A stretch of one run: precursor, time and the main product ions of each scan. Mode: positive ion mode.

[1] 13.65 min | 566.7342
40-100%: 341.3018; 387.2191
10-40%: 342.2550; 387.7395; 388.2113; 388.6813
0-10%: 386.2651; 389.1823; 415.1610; 489.2109; 507.2563; 548.5300

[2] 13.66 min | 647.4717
40-100%: 441.3070; 527.3243
10-40%: 215.1296; 253.0773; 298.9731; 367.2863; 385.1599; 442.2397; 519.2672; 528.3981; 567.2317; 591.3284; 592.3040; 603.2435; 628.5188; 629.3046; 630.3637; 645.4182

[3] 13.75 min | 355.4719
40-100%: 187.1408; 213.0899; 255.1753; 256.1691; 309.2191; 337.1980
10-40%: 185.1280; 215.1646; 227.0851; 231.0878; 239.2053; 241.1726; 269.1966; 270.2179; 295.1839; 299.1524; 319.2117; 338.2581

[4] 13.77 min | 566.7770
40-100%: 551.3409
10-40%: 327.1747; 548.5208; 550.4364
0-10%: 296.3550; 298.3644; 313.2154; 341.2477; 354.2344; 357.2365; 387.7093; 463.3842; 547.3206; 549.4543; 550.8852

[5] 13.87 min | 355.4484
40-100%: 255.1476; 257.1178; 309.2195; 337.2369
10-40%: 187.1120; 213.1301; 215.1357; 225.1679; 231.1428; 241.1693; 243.0489; 256.2157; 269.1886; 270.1736; 285.0872; 295.2202; 299.1412; 313.2108

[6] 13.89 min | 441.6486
40-100%: 147.1187; 189.1459; 233.0505; 235.1042; 287.1606; 423.3874; 425.2508
10-40%: 135.1075; 161.1440; 191.0187; 215.1677; 216.2256; 230.2415; 243.1404; 285.2125; 326.3011; 422.2567; 424.2767

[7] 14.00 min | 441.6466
40-100%: 423.3069
10-40%: 159.0716; 198.0445; 199.0179; 215.1532; 227.1474; 242.1233; 243.1680; 261.1012; 315.2880; 383.2888; 399.0963; 408.2955; 413.1806; 416.6785; 422.3240; 424.3195; 425.0971

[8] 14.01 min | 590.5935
40-100%: 360.2495; 376.1607; 394.1791; 587.3850; 588.3275
10-40%: 361.2339; 377.2032; 378.1906; 395.1404; 440.3017; 571.2113
0-10%: 309.3589; 339.2599; 433.2810; 461.3395; 462.4583; 545.3073; 572.4758

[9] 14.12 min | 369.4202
40-100%: 187.1108; 227.1131; 245.1040; 269.2565; 270.1883; 323.1797; 351.2377
10-40%: 119.1368; 201.1708; 217.2305; 229.1530; 255.0349; 271.1893; 307.1946; 309.2324; 324.1821; 333.2105; 352.1943

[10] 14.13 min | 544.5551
40-100%: 160.9935; 247.9923
10-40%: 162.0815; 176.1342; 178.0555; 187.0547; 202.0530; 203.0491; 220.0807; 230.0150; 265.1377; 280.1719
0-10%: 186.0537; 208.0452; 216.9595; 248.8515; 266.2851; 312.1161

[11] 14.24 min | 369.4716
40-100%: 187.1446; 227.1233; 269.2034; 270.2390; 323.2496; 351.2677
10-40%: 159.0914; 199.1422; 201.1010; 213.1508; 215.1533; 229.1994; 241.1898; 245.1186; 255.1798; 271.1904; 313.1545; 324.1919

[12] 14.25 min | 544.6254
40-100%: 161.0369; 248.0205
10-40%: 178.0201; 183.1691; 187.0990; 202.0384; 207.1764; 208.0548; 249.0627; 265.2365; 312.1759; 431.2325; 471.3212; 483.3663; 497.3038; 499.0941; 501.4019; 525.2113

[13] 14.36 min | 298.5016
40-100%: 142.9908; 157.0530; 212.1468; 224.1468; 227.1822; 241.2094; 255.2895; 279.0528
10-40%: 138.0840; 145.0216; 147.1157; 163.1787; 184.2090; 187.8951; 208.8344; 213.0219; 229.1156; 253.1461

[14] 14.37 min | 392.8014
40-100%: 149.0275
10-40%: 113.1332; 149.9940; 166.9947; 260.0269; 267.1135; 268.1519; 279.0649; 281.1539
0-10%: 197.0301; 247.0855; 260.9619; 269.1669; 280.1898; 293.2063; 335.2942; 352.4280; 375.2954

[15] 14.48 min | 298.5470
40-100%: 147.1157; 199.0219; 227.1763; 241.2408; 253.1154; 260.2090; 278.1780; 279.0530
10-40%: 170.0526; 229.0840; 255.1473; 260.9868; 270.2094
0-10%: 195.1109

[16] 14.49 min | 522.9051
40-100%: 270.2933; 298.3293
10-40%: 271.2890; 439.1529; 441.1578
0-10%: 210.1153; 307.3662; 342.0531; 364.1237; 395.1608; 425.2731; 440.1429; 465.4353; 477.2915; 478.3202; 498.1468; 502.8669; 503.3602

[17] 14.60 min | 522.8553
40-100%: 270.2568; 298.3352; 465.3783
10-40%: 239.1288; 271.3025; 296.1665; 297.1572; 299.3325; 322.1335; 381.1664; 407.3284; 439.2026; 441.1366; 479.3083; 486.0864; 503.4430; 504.4131; 505.2991

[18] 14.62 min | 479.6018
40-100%: 197.0708
10-40%: 224.0531; 376.0219; 433.3292; 435.3002; 459.3166; 461.2440; 462.2492; 463.2144
0-10%: 239.0581; 399.3232; 434.3896; 436.2565; 444.3020; 447.3993; 454.3655; 463.4040; 469.0844

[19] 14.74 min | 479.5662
40-100%: 197.0640
10-40%: 239.1679; 311.0740; 337.1893; 353.3032; 379.1346; 416.2732; 421.0559; 433.3985; 434.3247; 435.2845; 438.0230; 444.1104; 445.2098; 460.2084; 461.3265; 462.2740; 463.3134

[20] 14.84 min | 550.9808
40-100%: 298.3194; 535.3541
10-40%: 299.3318
0-10%: 227.1695; 406.2102; 491.2428

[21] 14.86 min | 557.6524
40-100%: 339.1781; 348.2714; 371.0575; 431.1939; 473.3543; 499.2969; 508.7095; 509.2419; 513.3341; 515.1830; 516.5215; 539.2997; 540.2489
10-40%: 283.2544; 355.1467; 483.2411; 510.2597; 511.0844

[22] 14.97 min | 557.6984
40-100%: 371.1777; 537.5056; 538.3970; 539.3210; 555.2040
10-40%: 339.2232; 443.3114; 488.0680; 496.3193; 510.8001; 513.3920; 521.1376; 540.1254; 540.3520; 541.1475; 541.3610; 552.4126; 555.3967

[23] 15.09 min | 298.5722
40-100%: 197.1079; 251.2088; 255.1152; 267.0533; 270.2718; 271.1781
10-40%: 184.1455; 205.0531; 226.0837; 252.7360
0-10%: 279.1412

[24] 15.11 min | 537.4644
40-100%: 255.1322
10-40%: 197.1040; 226.9818; 256.1514; 401.2600; 425.2192; 469.3402; 497.1945; 518.4882
0-10%: 281.0027; 348.1290; 476.4424; 477.5015; 479.4462; 490.3646; 491.4564; 496.2735; 519.1240

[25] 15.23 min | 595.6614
40-100%: 313.1236
10-40%: 255.1225; 271.1049; 314.1314
0-10%: 272.1519

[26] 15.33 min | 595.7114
40-100%: 313.1421
10-40%: 255.1341; 271.0933; 314.1685
0-10%: 213.0418; 256.1132; 315.1432; 449.3096; 537.3295; 577.2323

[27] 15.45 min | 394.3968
40-100%: 268.1337
10-40%: 134.0888; 267.1418; 269.1233; 322.2719; 323.1959
0-10%: 135.1208; 199.1152; 211.1135; 251.1591; 283.1680; 297.2339; 305.1532; 309.1659; 324.1833; 335.1954; 336.2397; 375.3156

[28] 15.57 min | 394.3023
40-100%: 268.1305; 269.1592
10-40%: 134.1208; 267.1629; 322.2005; 323.2026; 335.2371
0-10%: 171.0593; 199.0712; 211.1275; 251.1593; 270.1653; 282.1674; 283.1785; 291.1213; 309.1767; 336.1796; 375.2495

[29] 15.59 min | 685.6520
40-100%: 310.9905; 429.0844; 502.8968; 540.0220; 564.1267; 680.3031; 683.3494
10-40%: 205.0568; 229.1469; 355.3044; 359.0222; 377.0220; 429.9929; 465.2412; 478.6783; 500.5538; 517.5535; 528.1736

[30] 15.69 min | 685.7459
40-100%: 269.2406; 281.0845; 341.2409; 371.3030; 372.8345; 405.2105; 428.9281; 429.1828; 429.9716; 515.2736; 547.9618; 571.2841; 613.3909; 675.4304; 683.4280
10-40%: 415.3033; 516.9279; 557.1912

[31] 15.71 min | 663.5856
40-100%: 551.2568; 607.3092
10-40%: 495.2326; 496.2399; 552.2504; 608.2867
0-10%: 497.2996

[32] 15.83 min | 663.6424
40-100%: 551.2639; 607.3048
10-40%: 495.2321; 496.2283; 552.2617; 608.2914
0-10%: 336.1408; 497.1701; 543.3408; 549.2863; 553.2551; 619.2921; 645.3247

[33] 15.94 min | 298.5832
40-100%: 187.0847; 238.8344; 261.0842; 268.1474; 270.2290; 282.2715
10-40%: 214.8641; 253.0844; 279.1452

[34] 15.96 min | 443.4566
40-100%: 261.0777; 317.2534; 383.2823; 385.2726; 396.1654; 397.2207; 425.2700; 427.1956
10-40%: 203.1058; 311.2368; 313.1268; 320.1468; 351.2822; 384.1505; 396.8921; 397.4664; 399.2628; 427.3510

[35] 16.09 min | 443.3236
40-100%: 261.0645; 275.0422; 315.1483; 373.1200; 385.2401; 386.3263; 397.2061; 424.3653; 425.2655; 441.2561
10-40%: 202.9571; 323.3613; 357.1460; 383.3403; 399.0857; 400.1985; 413.2243; 423.1973

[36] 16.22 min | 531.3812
40-100%: 349.1056; 487.2387; 493.3605; 494.3580; 515.2464; 529.3340
10-40%: 273.1106; 362.7895; 365.1250; 385.1726; 445.3707; 458.2933; 459.5364; 473.2933; 483.3319; 485.3168; 511.2496; 513.3863

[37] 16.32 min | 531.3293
40-100%: 365.1042; 473.3317; 529.3293
10-40%: 289.0360; 334.9748; 342.1616; 349.0574; 363.2029; 378.8028; 393.2726; 411.2360; 456.3826; 462.8857; 487.2481; 511.3119; 513.2704; 514.1055; 515.1756

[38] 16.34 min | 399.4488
40-100%: 299.1165; 311.2268; 381.0634
10-40%: 142.8994; 147.0922; 172.1254; 199.0527; 217.0898; 218.0487; 243.1297; 283.2519; 297.2210; 330.9012; 339.1675; 341.1994; 353.3906; 355.0683; 382.4572

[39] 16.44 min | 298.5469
40-100%: 219.2094; 252.7498; 284.7408
10-40%: 160.1156; 251.0851
0-10%: 231.0832; 255.0509

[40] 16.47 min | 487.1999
40-100%: 264.0497; 305.0685; 429.2673; 468.2640; 469.2385; 485.3949
10-40%: 313.1708; 315.1604; 329.0519; 420.6855; 426.2200; 427.2751; 430.2454; 441.1981; 444.2881; 467.2030; 471.2446; 476.1780

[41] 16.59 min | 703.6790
40-100%: 419.1170; 569.3114
10-40%: 263.0607; 420.1570; 570.3372
0-10%: 435.1912; 503.2570; 525.2410; 531.3656; 547.0845; 550.8036; 552.0220; 571.3538; 573.4510; 609.5847; 642.0641; 683.3272; 685.4171

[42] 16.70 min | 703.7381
40-100%: 419.1182; 569.4341
10-40%: 350.3252; 395.0945; 420.1267; 421.0854; 430.7414; 503.1852; 565.8362; 570.3049; 570.5375; 615.4952; 635.9579; 644.3972; 665.5813; 674.2406; 685.4064; 701.4315

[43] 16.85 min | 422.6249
40-100%: 336.2350
10-40%: 134.0775; 148.1055; 337.2344
0-10%: 321.1520; 322.2482; 350.2512; 351.2537; 352.2418

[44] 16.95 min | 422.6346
40-100%: 336.2309
10-40%: 148.0744; 322.2012; 337.2299; 350.2536
0-10%: 134.0943; 321.1151; 323.2347; 338.2245; 351.2545; 364.2326; 377.1841; 378.2628

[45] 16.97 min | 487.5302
40-100%: 305.0765; 429.2476; 430.3376; 471.1657
10-40%: 213.9798; 230.0656; 264.0890; 265.1019; 292.9761; 318.9632; 331.1901; 360.2094; 426.1879; 441.3001; 447.2929; 469.2986; 470.2743; 485.2744

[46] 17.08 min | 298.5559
40-100%: 167.9904; 208.0531; 230.0216; 250.9598
10-40%: 254.0493
0-10%: 253.2296

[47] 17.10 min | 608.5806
40-100%: 580.2983; 605.3312; 606.3822
10-40%: 268.9276; 355.0424; 467.1330; 467.3229; 472.1473; 481.2747; 495.2065; 508.7604; 551.2057; 561.3031; 567.4281; 572.3799; 581.2432; 588.3036; 603.4551

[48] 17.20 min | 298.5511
40-100%: 226.9599; 239.1155; 240.1153

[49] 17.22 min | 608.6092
40-100%: 355.0051; 580.3022
10-40%: 268.8588; 463.2643; 465.2848; 467.3028; 468.2581; 495.3240; 509.2298; 540.7952; 551.2919; 562.5684; 573.3358; 581.3331; 589.3241; 590.3796; 592.3123; 606.3892

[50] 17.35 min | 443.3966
40-100%: 261.1473; 306.8201; 385.2805; 399.1762; 427.3042
10-40%: 226.8665; 247.1304; 275.9092; 315.0871; 325.1315; 341.2663; 350.2442; 358.1573; 376.0759; 387.2001; 416.4171; 425.1686; 441.3035

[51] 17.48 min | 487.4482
40-100%: 264.1936; 305.1219; 429.3342; 441.2010; 485.2811
10-40%: 161.0868; 163.0853; 185.0704; 303.1124; 327.1493; 351.1111; 373.1403; 420.6898; 425.2015; 430.2470; 431.3073; 469.2635; 470.3260

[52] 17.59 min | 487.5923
40-100%: 264.1131; 305.1369; 429.2042; 468.2237; 471.2493
10-40%: 257.2329; 273.2093; 320.9337; 367.2282; 420.3216; 427.2444; 428.3799; 429.3813; 440.5114; 441.3789; 469.1734; 469.3906; 470.2010

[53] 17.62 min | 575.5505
40-100%: 393.1340; 405.2425; 433.3151; 447.3433; 455.2712; 533.3321; 559.2643; 573.2819
10-40%: 383.2804; 489.0857; 506.8154; 526.2421; 529.8187; 546.2999; 547.3512; 555.6724; 556.2758; 557.5087

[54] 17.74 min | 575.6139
40-100%: 393.1373; 426.4105; 455.2830; 505.1488; 509.3696; 529.2268; 529.4149; 530.3303; 531.2921; 533.2349; 546.4288; 552.2812; 554.8453; 556.2046; 557.3659; 559.3124; 573.3112; 573.4894

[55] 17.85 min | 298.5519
40-100%: 243.2718; 245.1780; 255.1469; 257.2405; 268.3032; 296.1780
10-40%: 216.9082; 227.0213; 242.8024; 253.2405; 255.8329; 271.2392; 276.0219; 280.2389; 295.2588

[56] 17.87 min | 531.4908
40-100%: 349.0953; 381.2702; 419.0557; 441.3885; 447.3343; 485.0542; 487.3001; 509.0931; 510.0423; 510.7207; 512.2156; 513.1431; 514.3892; 515.3583
10-40%: 486.2668; 489.2086; 509.6726; 511.4088

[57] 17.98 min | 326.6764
40-100%: 186.1858
10-40%: 187.2278; 232.9686
0-10%: 201.0844; 212.8651; 214.1132; 214.8038; 223.0646; 241.3044; 253.1466; 302.2991; 303.7263; 304.2052; 304.9298; 307.1324; 319.3043; 322.7490

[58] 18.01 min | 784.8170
40-100%: 429.2424; 512.0521; 722.1799; 737.4150; 742.3054; 743.2552; 752.7407; 762.8793; 764.9092; 765.3774; 766.5350; 767.6056; 779.6943; 782.6293
10-40%: 271.1156; 739.3889; 760.4947; 761.9976

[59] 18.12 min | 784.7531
40-100%: 371.0211; 451.1781; 468.1573; 654.9286; 684.3970; 693.2095; 702.9528; 704.3193; 706.1155; 738.4735; 739.5847; 742.2849; 743.7894; 762.7482; 763.7428; 764.6330; 765.2138; 765.8688

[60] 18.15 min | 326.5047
40-100%: 161.0841; 170.9906; 195.9282; 197.1156; 226.1788; 238.9282; 245.1798; 280.2719; 294.6780; 294.9944; 303.1473; 308.2219; 309.1485; 310.9950
10-40%: 127.0812; 211.0214; 307.1968; 310.0231

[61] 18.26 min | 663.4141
40-100%: 495.2512; 543.3670; 551.2500; 607.3611
10-40%: 496.3751; 544.2962; 552.2058; 583.2552; 608.3360; 616.6473; 635.0222; 645.1572; 647.3394
0-10%: 496.1141; 552.4562; 603.4949; 638.5220; 648.2688

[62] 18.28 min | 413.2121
40-100%: 215.2181; 297.1782; 301.0337; 339.0535; 349.8970; 368.0167; 375.3655; 388.7493; 393.1215; 394.2409; 395.4176; 395.7192; 396.1812; 396.4312; 397.0849; 408.9918
10-40%: 367.2255; 398.3524

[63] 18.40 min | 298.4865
40-100%: 133.0595; 175.1467; 199.8364; 210.0869; 219.1779; 224.0847; 241.1157; 254.7412; 268.9280; 269.1209; 273.7617; 275.7095; 279.1531; 280.0531; 281.2662; 282.2088; 283.0214; 288.8657

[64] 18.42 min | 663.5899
40-100%: 543.3344
10-40%: 495.2301; 544.3362; 551.2560; 552.2848; 607.2704
0-10%: 496.2156; 549.1694; 553.1908; 583.4469; 607.4082; 608.2363; 639.7021; 642.4082; 647.3142; 648.3779

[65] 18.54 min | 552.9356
40-100%: 361.8723
10-40%: 362.8632; 473.2699; 474.2578; 475.1824; 490.8177; 491.2057; 491.8054; 492.2990; 492.8409; 493.5798; 494.3136; 494.8228; 507.3372; 523.1340; 523.5099; 523.8062; 534.2301

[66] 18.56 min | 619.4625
40-100%: 499.3050
10-40%: 500.3161; 539.2983
0-10%: 455.2552; 493.5843; 499.5596; 501.2940; 515.3936; 521.6166; 553.9594; 559.6208; 562.3018; 565.5891; 574.5967; 579.0167; 594.5013; 595.2223; 601.8142

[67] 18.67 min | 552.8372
40-100%: 361.8632
10-40%: 362.8951; 473.2772; 490.9957; 491.4273; 491.9549; 492.4019; 492.9482; 493.6917; 494.3504; 523.5377; 523.7805; 534.1896
0-10%: 475.4215; 490.3717; 490.6606; 492.5719; 495.1208

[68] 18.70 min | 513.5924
40-100%: 434.1642; 455.2091; 473.8236; 487.5691; 491.5684; 491.8764; 492.3776; 492.9397; 493.2190; 494.2391; 494.6878; 495.0807; 495.5203; 504.4049; 504.8741; 505.5564; 507.0115; 510.6542

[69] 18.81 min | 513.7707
40-100%: 413.2453; 435.0508; 455.2165; 473.9103; 485.1920; 487.3097; 490.5567; 490.8492; 492.0453; 492.2673; 503.7145; 504.2203; 505.4781; 506.0748; 507.0898; 508.2124; 508.8111; 512.2552

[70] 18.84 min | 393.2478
40-100%: 268.1875
10-40%: 149.0632; 211.1380; 249.9617; 251.1432; 267.1004; 269.1027; 323.1709; 333.1408; 334.1355; 335.1102; 372.3431; 375.2809; 376.2775; 377.3266
0-10%: 227.2204; 279.0379; 321.2407

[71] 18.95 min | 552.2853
40-100%: 361.8793
10-40%: 359.8784; 362.8974; 490.3644; 491.2551; 491.5080; 491.9228; 492.3331; 493.2891; 494.1649; 494.7905; 520.8088; 523.2693; 534.2112
0-10%: 490.7251; 522.7424; 523.6102; 550.6346

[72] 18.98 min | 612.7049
40-100%: 552.7047
10-40%: 553.6946; 566.7424
0-10%: 567.8154; 571.6127; 572.0705; 572.6588; 573.0273; 573.4392; 573.7430; 574.2068; 574.5206; 576.3911

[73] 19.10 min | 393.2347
40-100%: 268.1808
10-40%: 149.9857; 211.0584; 213.1002; 215.2405; 250.9980; 255.1754; 267.0831; 269.0668; 270.2272; 309.3040; 335.2285
0-10%: 251.2769; 281.1782; 322.0219; 334.9596; 350.1159; 366.6614

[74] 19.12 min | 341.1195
40-100%: 109.1337; 119.0734; 123.1165; 137.1794; 191.1322; 202.2405; 220.1468; 247.1153; 255.9906; 257.1774; 269.2100; 283.1558; 285.1689; 313.9919; 322.0892; 322.2607; 323.1461; 323.9300

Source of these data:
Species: Fungi
Mass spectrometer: amaZon X
Preparation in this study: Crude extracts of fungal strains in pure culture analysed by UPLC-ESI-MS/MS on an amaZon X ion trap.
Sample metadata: material: crude extract of pure fungal culture; setting: root endosphere isolate; method: UPLC-ESI-MS/MS, amaZon X
Study: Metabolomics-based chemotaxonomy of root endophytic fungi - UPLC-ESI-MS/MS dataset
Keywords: Endophytes, Fungi
